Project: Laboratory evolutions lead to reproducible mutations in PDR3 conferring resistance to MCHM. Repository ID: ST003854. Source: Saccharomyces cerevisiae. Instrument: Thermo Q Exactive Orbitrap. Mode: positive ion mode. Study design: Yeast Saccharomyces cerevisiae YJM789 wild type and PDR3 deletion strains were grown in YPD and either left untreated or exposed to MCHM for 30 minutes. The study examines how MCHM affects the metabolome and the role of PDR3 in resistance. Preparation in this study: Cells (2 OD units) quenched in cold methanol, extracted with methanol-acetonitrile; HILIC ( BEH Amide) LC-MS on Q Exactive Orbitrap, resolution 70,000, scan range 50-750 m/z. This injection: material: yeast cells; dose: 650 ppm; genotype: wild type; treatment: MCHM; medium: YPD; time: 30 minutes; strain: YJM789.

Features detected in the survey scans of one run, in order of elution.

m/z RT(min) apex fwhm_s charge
523.232 2.95 4.7e5 5 -
295.643 2.95 4.7e5 7 -
460.702 2.95 4.4e5 2 -
117.028 2.95 4.3e5 10 -
145.050 2.95 3.9e5 11 -
495.266 2.95 3.8e5 3 -
259.632 2.95 3.5e5 3 -
182.978 2.95 2.7e5 10 -
193.930 2.95 2.7e5 20 -
154.984 2.95 2.5e5 10 -
195.111 2.95 2.4e5 6 -
341.267 2.95 1.7e5 8 -
232.962 2.95 1.6e5 6 -
189.124 2.95 1.6e5 9 -
564.297 2.95 1.4e5 6 -
199.976 2.95 1.3e5 7 -
110.017 2.97 1.5e6 9 -
495.580 2.97 1.4e6 4 3
347.157 2.97 1.3e6 4 -
365.180 2.97 1.2e6 4 -
472.228 2.97 1.2e6 4 2
514.742 2.97 8.9e5 3 -
288.635 2.97 7.4e5 4 -
155.991 2.97 7.1e5 22 -
377.660 2.97 4.8e5 3 -
489.705 2.97 3.6e5 4 -
675.330 2.97 3.1e5 3 -
182.979 2.97 3.1e5 6 -
489.954 2.97 2.8e5 3 -
206.477 2.97 2.3e5 9 -
178.562 2.97 1.6e5 10 -
81.521 2.98 2.4e6 21 -
234.957 2.98 2.0e6 22 -
607.774 2.98 1.7e6 4 2
234.948 2.98 9.1e5 14 -
330.669 2.98 8.9e5 3 -
568.941 2.98 6.5e5 3 3
423.491 2.98 6.4e5 3 -
110.026 2.98 5.6e5 25 -
298.520 2.98 4.8e5 4 -
296.141 2.98 4.7e5 3 -
394.681 2.98 4.5e5 4 -
110.037 2.98 4.3e5 17 -
343.170 2.98 3.9e5 6 -
509.782 2.98 3.8e5 5 -
348.070 2.98 2.5e5 14 -
282.911 2.98 2.4e5 19 -
174.592 2.98 2.1e5 3 -
309.823 2.98 2.0e5 3 -
184.990 2.98 2.0e5 6 -
61.048 2.98 1.3e5 6 -
544.747 2.99 2.2e6 4 2
459.712 2.99 1.7e6 3 2
138.495 2.99 1.4e6 23 -
423.702 2.99 8.7e5 4 -
691.819 2.99 4.2e5 4 -
248.148 2.99 4.0e5 21 -
474.700 2.99 3.4e5 5 -
234.132 2.99 2.8e5 18 -
153.011 2.99 2.5e5 18 -
200.992 2.99 2.4e5 11 -
331.191 2.99 2.1e5 16 -
155.987 2.99 2.0e5 19 -
131.032 2.99 1.1e5 4 -
424.704 3.01 5.9e5 4 -
381.473 3.01 5.5e5 3 3
330.775 3.01 5.5e5 3 -
295.151 3.01 4.8e5 4 -
133.033 3.01 4.6e5 14 -
432.701 3.01 2.8e5 3 -
174.954 3.01 1.3e5 7 -
500.912 3.02 2.0e6 4 3
256.645 3.02 1.0e6 3 -
61.042 3.02 3.4e5 5 -
276.480 3.02 2.6e5 3 -
547.399 3.02 1.6e5 8 -
549.247 3.03 1.6e6 4 3
605.218 3.03 7.0e5 2 3
545.738 3.03 5.1e5 7 2
454.414 3.03 4.2e5 4 -
454.165 3.03 4.0e5 3 -
454.665 3.03 3.9e5 4 -
73.532 3.03 3.8e5 11 -
113.518 3.03 2.4e5 7 -
252.163 3.03 2.1e5 3 -
204.087 3.03 1.8e5 10 -
243.102 3.03 1.3e5 5 -
171.077 3.03 1.2e5 3 -
169.998 3.03 1.0e5 3 -
405.727 3.05 1.4e6 4 2
83.058 3.05 7.0e5 4 -
128.951 3.05 2.0e5 10 -
395.855 3.06 1.4e6 3 3
260.178 3.06 4.2e5 3 -
213.135 3.07 4.7e5 4 -
112.014 3.07 3.7e5 4 -
593.279 3.07 3.3e5 4 -
207.477 3.07 3.2e5 4 -
73.532 3.09 2.8e6 3 -
133.033 3.09 2.8e6 5 -
